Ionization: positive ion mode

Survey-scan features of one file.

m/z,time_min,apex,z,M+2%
154.993,5.21,6.4e1,-,-
154.998,5.27,4.4e1,-,-
487.131,5.30,4.4e1,-,-
747.324,5.31,8.1e1,-,-
237.118,5.33,9.6e1,-,-
839.333,5.34,7.3e1,1,-
102.022,5.38,5.0e1,-,-
502.172,5.39,1.1e2,-,-
154.992,5.39,5.2e1,-,-
111.987,5.39,4.1e1,-,-
610.216,5.41,7.2e1,-,-
615.173,5.41,4.9e1,-,-
592.179,5.42,1.9e2,1,-
1202.394,5.43,1.6e2,-,-
207.072,5.43,9.9e1,-,-
647.122,5.43,5.1e1,-,-
693.115,5.43,5.0e1,-,-
692.115,5.44,4.3e1,-,-
141.965,5.45,9.8e1,-,-
610.224,5.52,4.3e1,-,-
158.008,5.59,1.2e2,-,-
186.963,5.64,1.0e2,-,-
154.995,5.68,6.3e1,-,-
202.132,5.69,6.7e1,1,-
575.179,5.72,8.1e1,1,-
207.162,5.72,4.3e1,-,-
207.167,5.72,4.6e1,-,-
207.071,5.73,1.6e2,-,-
646.100,5.73,9.2e1,-,-
777.333,5.73,8.4e1,1,-
647.111,5.73,7.6e1,-,-
617.146,5.73,5.8e1,1,-
665.276,5.73,4.5e1,-,-
182.981,5.73,4.1e1,-,-
351.114,5.74,1.1e2,-,-
603.287,5.74,9.0e1,1,-
777.339,5.74,8.3e1,1,-
615.175,5.74,5.1e1,1,-
441.057,5.74,4.8e1,-,-
687.130,5.75,3.9e1,-,-
